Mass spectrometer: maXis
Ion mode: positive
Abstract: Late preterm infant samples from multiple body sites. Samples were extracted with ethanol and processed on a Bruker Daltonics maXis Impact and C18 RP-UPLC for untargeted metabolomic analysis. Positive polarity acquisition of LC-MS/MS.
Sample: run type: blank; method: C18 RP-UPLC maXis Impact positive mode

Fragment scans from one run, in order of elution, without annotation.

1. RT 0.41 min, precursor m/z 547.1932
mz	relative abundance
233.081	140
337.106	999
338.109	153
339.120	39

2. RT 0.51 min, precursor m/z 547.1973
mz	relative abundance
233.078	277
234.085	45
337.106	999
338.108	251
339.111	31

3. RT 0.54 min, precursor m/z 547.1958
mz	relative abundance
233.080	157
234.083	43
337.106	999
338.109	216

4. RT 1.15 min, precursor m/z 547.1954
mz	relative abundance
233.080	120
337.018	27
337.106	999
338.109	156
339.110	20

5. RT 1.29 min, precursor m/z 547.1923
mz	relative abundance
233.080	127
337.106	999
338.108	162
339.118	47

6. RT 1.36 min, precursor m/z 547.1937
mz	relative abundance
233.077	141
337.105	999
338.108	219
339.104	35

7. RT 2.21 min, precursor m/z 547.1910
mz	relative abundance
233.079	135
337.046	26
337.107	999
338.107	195

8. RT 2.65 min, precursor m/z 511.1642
mz	relative abundance
226.026	30
233.079	999
234.078	108
301.073	539
302.079	110
303.072	32
371.069	20

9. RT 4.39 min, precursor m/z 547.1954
mz	relative abundance
233.077	138
337.106	999
338.111	308
339.108	55

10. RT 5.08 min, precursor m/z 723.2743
mz	relative abundance
337.108	126
409.164	999
410.166	280
411.172	49

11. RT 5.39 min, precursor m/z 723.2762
mz	relative abundance
337.106	101
409.164	999
410.167	260
411.169	37

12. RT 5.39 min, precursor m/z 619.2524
mz	relative abundance
287.947	21
289.947	30
331.956	54
333.950	26
351.963	48
353.956	28
371.969	21
393.975	110
395.967	29
409.163	999
410.168	194
411.176	34
411.978	21
413.979	91
415.971	62
455.988	89
457.985	44
475.997	130
477.989	234
478.993	20
540.008	624
541.011	61
558.018	219
559.014	26

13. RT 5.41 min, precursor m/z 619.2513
mz	relative abundance
125.992	25
269.940	21
274.928	21
287.949	28
289.947	47
290.928	22
329.960	31
331.954	84
349.963	21
351.959	54
353.957	31
373.965	25
393.973	130
395.968	23
409.163	999
410.168	219
411.170	36
411.983	23
413.979	103
415.973	126
455.987	146
457.984	45
475.995	138
477.991	263
540.007	631
541.010	47
558.017	244
559.022	34

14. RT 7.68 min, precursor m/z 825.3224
mz	relative abundance
337.107	118
338.109	36
511.131	37
511.208	999
512.214	372
513.217	77

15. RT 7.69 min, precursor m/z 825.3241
mz	relative abundance
337.103	159
511.210	999
512.214	310
513.214	73

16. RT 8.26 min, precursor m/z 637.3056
mz	relative abundance
147.117	72
239.047	52
295.110	23
337.025	258
338.028	31
393.087	368
394.092	62
469.119	56
525.181	336
526.183	88
581.243	999
582.246	336
583.248	71
637.306	378

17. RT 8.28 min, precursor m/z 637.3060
mz	relative abundance
147.116	55
239.047	37
295.110	23
337.025	310
338.028	32
393.088	431
394.091	69
449.149	22
469.118	61
470.122	24
525.180	327
526.185	107
527.185	23
581.138	20
581.243	999
582.247	302
583.248	47
637.307	349

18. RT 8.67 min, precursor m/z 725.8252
mz	relative abundance
337.097	48
389.255	51
438.293	65
467.815	81
725.829	999

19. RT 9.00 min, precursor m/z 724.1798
mz	relative abundance
99.081	502
117.092	584
157.122	485
175.133	467
186.121	800
203.092	508
232.114	502
379.244	479
438.291	853
438.779	450
467.306	526
467.809	999
554.369	467
604.423	491
621.415	508

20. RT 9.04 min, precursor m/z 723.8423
mz	relative abundance
115.075	673
117.089	999
175.134	700
233.114	564
371.245	557
389.250	645
409.271	632
438.292	788
447.301	564
467.313	877
496.332	985
505.327	680
583.384	686
679.456	693

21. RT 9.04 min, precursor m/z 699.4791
mz	relative abundance
105.069	41
115.076	25
175.135	25
286.220	22
355.301	75
356.312	23
367.303	31
384.327	999
385.331	206
401.354	495
402.359	74
665.598	378
666.605	84
667.596	31
699.476	145

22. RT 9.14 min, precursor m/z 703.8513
mz	relative abundance
87.043	97
108.086	51
115.075	90
117.090	117
122.095	34
131.079	35
157.124	30
173.125	30
175.133	193
233.176	65
355.304	61
365.143	104
384.263	49
384.327	999
385.331	231
401.353	411
402.356	146
665.599	380
666.598	137
667.593	32

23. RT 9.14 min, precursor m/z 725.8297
mz	relative abundance
117.093	42
157.125	43
186.123	27
203.093	28
380.244	51
389.253	27
409.771	43
438.294	35
438.794	54
447.297	38
467.307	39
467.810	28
496.334	60
505.342	32
554.374	28
621.420	66
679.451	32
720.585	25
723.604	68
725.830	999

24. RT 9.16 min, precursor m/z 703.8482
mz	relative abundance
99.080	91
108.086	73
115.076	99
117.092	320
118.095	58
157.125	67
175.134	155
187.150	46
337.112	52
355.298	125
356.299	67
365.139	154
384.326	999
385.331	313
386.339	74
401.352	490
402.357	144
665.544	60
665.602	260
666.606	110
667.598	51

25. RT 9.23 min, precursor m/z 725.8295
mz	relative abundance
108.087	40
115.074	23
157.122	27
175.133	48
233.174	33
313.201	23
337.100	92
371.245	23
380.247	41
389.257	28
409.268	60
429.252	25
438.291	46
447.299	41
467.306	53
467.804	23
496.327	30
505.342	24
525.353	38
563.382	21
621.432	25
679.455	31
725.830	999

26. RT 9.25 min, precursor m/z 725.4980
mz	relative abundance
87.043	33
99.079	31
115.076	35
117.092	65
157.123	26
233.177	46
244.171	25
337.107	66
365.133	28
389.249	41
409.268	55
438.289	70
438.783	38
467.308	46
467.823	30
496.331	59
496.832	26
505.335	55
563.381	39
621.420	32
679.459	32
683.236	46
723.597	40
725.496	999

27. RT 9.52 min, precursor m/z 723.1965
mz	relative abundance
79.066	407
99.078	542
108.085	511
115.076	323
117.090	999
157.106	592
175.132	880
232.114	296
233.176	511
438.297	319
467.312	438
525.354	403
679.465	292

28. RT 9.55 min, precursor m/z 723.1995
mz	relative abundance
99.079	281
108.085	857
115.076	472
117.089	999
118.092	298
175.134	701
233.176	456
409.265	259
447.289	375
467.315	252
621.426	378

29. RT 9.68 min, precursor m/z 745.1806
mz	relative abundance
99.080	24
108.084	30
115.076	34
117.091	25
175.133	25
186.127	31
380.747	23
389.253	26
409.266	53
409.776	43
438.291	51
438.789	26
447.283	23
467.308	43
467.802	26
496.335	45
554.380	22
554.876	23
558.016	24
563.373	25
725.504	25
737.503	40
745.175	999

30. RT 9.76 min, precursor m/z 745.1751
mz	relative abundance
87.044	17
99.080	34
108.085	26
117.091	43
157.123	27
190.898	25
331.207	18
351.220	17
380.244	20
389.254	30
400.264	24
409.266	42
409.772	20
438.291	52
447.294	28
467.308	51
496.322	23
496.834	18
505.339	19
525.357	37
525.846	17
554.378	16
554.867	23
563.386	21
621.420	20
679.457	18
737.494	22
745.178	999
